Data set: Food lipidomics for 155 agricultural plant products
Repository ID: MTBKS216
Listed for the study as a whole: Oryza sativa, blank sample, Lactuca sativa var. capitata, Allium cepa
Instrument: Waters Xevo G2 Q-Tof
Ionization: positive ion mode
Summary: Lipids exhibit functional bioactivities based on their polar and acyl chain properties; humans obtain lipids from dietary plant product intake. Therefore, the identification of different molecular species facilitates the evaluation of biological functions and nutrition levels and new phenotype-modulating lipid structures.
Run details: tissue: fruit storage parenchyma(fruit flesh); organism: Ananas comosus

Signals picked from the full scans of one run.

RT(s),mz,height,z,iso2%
630,886.855,3.4e2,-,-
631,128.108,5.3e2,-,-
631,139.122,4.8e2,-,-
631,149.024,8.1e2,-,-
631,167.030,2.7e2,-,-
631,976.882,5.8e2,1,-
631,872.550,4.6e2,-,-
631,1321.261,4.5e2,-,-
631,1321.214,4.2e2,-,-
631,871.565,6.3e2,-,-
631,114.093,5.1e2,-,-
631,690.499,4.5e2,-,-
631,986.922,2.7e2,-,-
632,427.379,7.6e2,-,-
632,912.865,3.7e2,-,-
632,1255.179,3.3e2,-,-
632,978.893,3.9e2,-,-
632,427.372,4.0e2,-,-
632,151.125,4.2e2,-,-
633,169.133,8.4e2,-,-
633,171.151,4.7e2,-,-
633,887.841,5.6e2,-,-
633,279.163,5.1e2,-,-
633,450.359,4.0e2,-,-
634,155.118,3.1e2,-,-
634,190.959,9.9e2,-,-
634,301.218,6.8e2,-,-
634,183.151,5.1e2,-,-
634,427.362,3.2e2,-,-
634,118.087,4.6e2,-,-
634,139.125,3.7e2,-,-
634,169.135,9.7e2,-,-
634,718.531,3.0e2,-,-
634,199.172,2.7e2,-,-
635,125.104,4.8e2,-,-
635,948.883,3.1e2,-,-
635,149.025,7.9e2,-,-
635,688.490,3.5e2,-,-
635,1572.418,4.6e2,-,-
635,167.037,4.2e2,-,-
635,171.143,3.9e2,-,-
636,936.886,6.9e2,-,-
636,338.344,3.5e2,-,-
636,151.125,3.7e2,-,-
636,1255.162,2.8e2,-,-
637,279.161,4.7e2,-,-
637,301.209,4.0e2,-,-
637,183.149,4.0e2,-,-
638,209.085,4.2e2,-,-
638,139.127,3.2e2,-,-
638,413.263,5.4e2,-,-
638,114.094,3.1e2,-,-
639,199.169,2.8e2,-,-
639,871.571,3.1e2,-,-
639,833.244,3.1e2,-,-
639,718.536,2.8e2,-,-
639,392.290,5.7e2,-,-
639,153.131,3.3e2,-,-
640,125.107,4.2e2,-,-
640,413.270,2.6e2,-,-
640,190.957,8.4e2,-,-
640,209.085,3.2e2,-,-
640,139.123,6.7e2,-,-
640,338.343,3.8e2,-,-
640,871.581,3.5e2,-,-
640,688.492,2.8e2,-,-
641,151.120,6.8e2,-,-
641,251.184,4.0e2,-,-
641,450.364,3.4e2,-,-
641,371.316,2.8e2,-,-
642,427.379,5.6e2,-,-
642,1256.197,5.4e2,-,-
642,936.888,4.2e2,-,-
642,279.165,3.0e2,-,-
642,128.102,3.6e2,-,-
642,874.837,8.1e2,-,-
642,125.102,4.3e2,-,-
643,149.025,9.6e2,-,-
643,139.117,2.8e2,-,-
643,183.152,4.1e2,-,-
643,151.121,2.9e2,-,-
643,392.285,5.7e2,-,-
643,937.911,3.5e2,-,-
644,171.146,5.5e2,-,-
644,692.539,3.9e2,-,-
644,128.108,5.8e2,-,-
644,875.831,3.7e2,1,-
644,131.034,3.1e2,-,-
644,978.862,7.4e2,-,-
644,692.516,3.4e2,-,-
644,188.958,8.9e2,-,-
644,1459.378,5.4e2,-,-
644,207.160,3.9e2,-,-
644,871.590,3.9e2,-,-
644,199.168,3.7e2,-,-
644,407.368,2.9e2,-,-
645,301.220,6.0e2,-,-
645,427.372,4.0e2,-,-
645,962.879,4.6e2,-,-
645,936.902,3.5e2,-,-
645,1129.060,4.4e2,-,-
645,155.117,6.0e2,-,-
645,427.378,5.4e2,-,-
645,199.172,3.6e2,-,-
645,688.493,2.6e2,-,-
646,979.862,9.0e2,-,-
646,1215.955,2.7e2,-,-
646,139.124,5.0e2,-,-
646,1020.906,3.6e2,-,-
646,936.872,6.0e2,1,-
646,235.170,4.0e2,-,-
646,1217.935,2.7e2,-,-
647,963.896,5.4e2,-,-
647,198.161,2.7e2,-,-
647,1128.075,7.9e2,-,-
647,1128.026,3.5e2,-,-
648,279.161,3.8e2,-,-
648,149.929,1.0e3,-,-
648,1019.878,4.8e2,1,-
648,188.947,4.7e2,-,-
648,962.911,4.7e2,-,-
648,936.889,3.1e2,-,-
648,125.103,2.9e2,-,-
648,1457.337,2.6e2,-,-
648,170.133,9.2e2,-,-
648,338.352,2.8e2,-,-
648,190.962,9.9e2,-,-
648,219.175,3.4e2,-,-
648,1127.074,3.2e2,-,-
648,718.528,2.9e2,-,-
649,338.340,3.1e2,-,-
649,171.153,3.1e2,-,-
649,183.149,4.4e2,-,-
649,663.596,3.4e2,-,-
649,871.588,3.9e2,-,-
649,248.162,2.7e2,-,-
650,978.903,8.2e2,-,-
650,1128.053,6.0e2,-,-
650,129.102,4.6e2,-,-
650,427.370,4.0e2,-,-
650,301.211,3.8e2,-,-
650,235.171,2.9e2,-,-
650,188.962,7.2e2,-,-
650,209.080,3.9e2,-,-
651,988.927,8.2e2,-,-
651,338.335,4.8e2,-,-
651,871.559,4.3e2,-,-
651,207.159,2.7e2,-,-
651,114.092,5.4e2,-,-
651,392.292,4.4e2,-,-
651,151.122,3.0e2,-,-
651,838.779,2.7e2,-,-
651,978.917,4.7e2,-,-
651,427.383,4.0e2,-,-
652,167.035,5.4e2,-,-
652,128.108,3.6e2,-,-
653,199.178,5.0e2,-,-
653,155.117,3.4e2,-,-
653,207.155,4.1e2,-,-
653,392.287,7.6e2,-,-
653,129.102,6.7e2,-,-
653,719.526,2.8e2,-,-
654,979.900,3.9e2,-,-
654,419.306,6.8e2,-,-
654,102.091,4.0e2,-,-
655,149.023,1.0e3,-,-
655,663.598,3.7e2,-,-
655,125.107,5.3e2,-,-
655,111.092,8.1e2,-,-
655,156.134,2.7e2,-,-
655,824.764,6.3e2,-,-
656,1385.254,3.6e2,-,-
656,978.907,3.3e2,-,-
656,950.903,2.7e2,-,-
656,301.215,5.8e2,-,-
656,129.106,5.0e2,-,-
656,142.123,3.5e2,-,-
656,199.170,3.5e2,-,-
657,167.030,3.5e2,-,-
657,139.123,5.7e2,-,-
657,1386.282,2.9e2,-,-
658,169.132,6.5e2,-,-
658,207.156,3.7e2,-,-
658,392.292,5.8e2,-,-
658,171.147,5.6e2,-,-
658,870.254,4.6e2,2,-
658,167.034,4.5e2,-,-
658,142.123,4.4e2,-,-
658,151.120,3.5e2,-,-
658,871.562,3.3e2,-,-
659,169.135,7.7e2,-,-
659,915.860,4.2e2,-,-
659,209.085,3.1e2,-,-
659,663.608,4.4e2,-,-
659,914.870,3.6e2,-,-
659,941.894,6.7e2,-,-
659,118.087,3.5e2,-,-
659,869.746,3.1e2,-,-
659,219.177,3.0e2,-,-
660,427.380,7.0e2,-,-
